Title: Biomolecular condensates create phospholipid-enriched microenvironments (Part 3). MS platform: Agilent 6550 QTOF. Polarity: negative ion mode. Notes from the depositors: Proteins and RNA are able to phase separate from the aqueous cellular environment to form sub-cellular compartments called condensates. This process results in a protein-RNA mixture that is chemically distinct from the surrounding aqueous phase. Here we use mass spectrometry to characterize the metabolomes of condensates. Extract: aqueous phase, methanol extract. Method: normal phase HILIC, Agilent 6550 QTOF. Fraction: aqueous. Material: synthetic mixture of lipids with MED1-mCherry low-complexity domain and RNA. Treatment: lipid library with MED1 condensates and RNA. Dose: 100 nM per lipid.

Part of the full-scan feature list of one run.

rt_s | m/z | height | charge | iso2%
36 | 315.043 | 1.3e6 | 1 | -
36 | 252.016 | 4.9e5 | - | -
36 | 267.015 | 4.9e5 | 1 | -
36 | 344.998 | 4.4e5 | 1 | 8
36 | 253.001 | 4.2e5 | 1 | -
36 | 342.001 | 1.9e5 | 1 | -
36 | 418.032 | 1.5e5 | - | -
36 | 305.100 | 1.3e5 | - | -
36 | 340.001 | 1.2e5 | - | -
36 | 285.990 | 1.1e5 | - | -
36 | 326.031 | 1.1e5 | - | -
36 | 234.005 | 8.3e4 | - | -
36 | 125.996 | 6.5e4 | - | -
36 | 223.025 | 5.6e4 | - | -
36 | 165.019 | 5.0e4 | - | -
36 | 607.134 | 5.0e4 | - | -
36 | 104.001 | 4.4e4 | - | -
37 | 391.009 | 1.8e5 | 1 | -
37 | 417.073 | 1.8e5 | - | -
37 | 116.929 | 1.3e5 | - | -
37 | 255.233 | 9.2e4 | - | -
37 | 313.065 | 6.0e4 | - | -
37 | 194.906 | 5.0e4 | - | -
42 | 232.925 | 1.2e5 | - | -
46 | 145.540 | 9.3e4 | - | -
47 | 605.156 | 8.3e4 | 1 | -
47 | 637.093 | 6.1e4 | - | -
47 | 351.050 | 5.9e4 | - | -
47 | 172.958 | 5.3e4 | - | -
48 | 291.085 | 1.6e7 | 1 | 2
48 | 145.039 | 8.8e5 | 1 | -
48 | 248.974 | 4.9e5 | - | -
48 | 123.044 | 1.3e5 | - | -
48 | 283.265 | 6.8e4 | - | -
48 | 369.060 | 5.9e4 | - | -
49 | 59.013 | 2.2e5 | - | -
53 | 98.950 | 3.9e6 | - | -
53 | 100.947 | 1.3e6 | - | -
54 | 298.946 | 2.4e7 | 1 | 6
54 | 591.033 | 5.8e4 | - | -
55 | 391.040 | 3.5e5 | 1 | 34
55 | 598.893 | 6.8e4 | - | -
56 | 294.952 | 5.6e4 | - | -
56 | 398.900 | 4.3e4 | - | -
57 | 280.953 | 4.0e5 | - | -
57 | 415.926 | 2.1e5 | - | -
57 | 417.923 | 7.9e4 | - | -
58 | 615.921 | 6.8e5 | 1 | 10
62 | 265.148 | 1.2e5 | - | -
62 | 199.881 | 6.1e4 | - | -
62 | 557.238 | 4.8e4 | - | -
66 | 435.958 | 1.3e5 | - | -
66 | 631.291 | 7.1e4 | 1 | -
69 | 617.275 | 1.4e5 | 1 | -
70 | 311.170 | 7.1e5 | 1 | 5
70 | 325.185 | 5.6e5 | 1 | 6
70 | 339.200 | 3.2e5 | 1 | 6
70 | 297.153 | 2.9e5 | 1 | -
70 | 603.259 | 1.6e5 | 1 | -
70 | 589.243 | 6.2e4 | 1 | -
74 | 216.967 | 4.2e4 | - | -
74 | 499.103 | 4.0e4 | 1 | -
76 | 385.050 | 6.9e4 | - | -
76 | 157.901 | 4.2e4 | - | -
78 | 168.990 | 4.1e4 | - | -
78 | 653.242 | 5.8e4 | 1 | 11
78 | 625.215 | 5.5e4 | 1 | -
78 | 681.269 | 5.1e4 | 1 | -
80 | 946.351 | 9.6e5 | 1 | 18
80 | 309.102 | 7.4e4 | 1 | -
80 | 237.887 | 6.4e4 | - | -
80 | 801.985 | 5.6e5 | 1 | 11
80 | 698.286 | 5.0e4 | 1 | -
80 | 522.323 | 4.9e4 | 1 | -
80 | 349.096 | 4.9e4 | - | -
81 | 241.899 | 2.0e5 | 1 | 25
81 | 403.067 | 1.5e5 | 1 | 8
81 | 146.967 | 1.3e5 | - | -
81 | 161.914 | 1.2e5 | - | -
82 | 388.156 | 1.0e5 | 1 | -
82 | 451.151 | 8.0e4 | 1 | -
83 | 207.013 | 1.2e5 | 1 | 8
83 | 162.983 | 4.1e4 | - | -
84 | 112.986 | 3.3e5 | - | -
84 | 268.991 | 1.7e5 | 1 | 9
84 | 290.973 | 6.4e4 | - | -
84 | 68.996 | 5.2e4 | - | -
85 | 133.992 | 1.8e6 | 1 | 4
85 | 485.284 | 1.1e6 | 1 | 6
85 | 171.009 | 2.0e5 | 1 | 5
85 | 110.976 | 1.4e5 | - | -
85 | 473.283 | 1.0e5 | 1 | 7
85 | 80.965 | 9.9e4 | - | -
85 | 453.235 | 9.2e4 | 1 | -
85 | 488.237 | 4.8e4 | 1 | -
85 | 200.003 | 4.2e4 | - | -
86 | 437.241 | 2.1e6 | 1 | 4
86 | 61.988 | 1.8e6 | - | -
86 | 860.534 | 1.0e5 | 1 | 19
86 | 415.006 | 4.4e4 | - | -
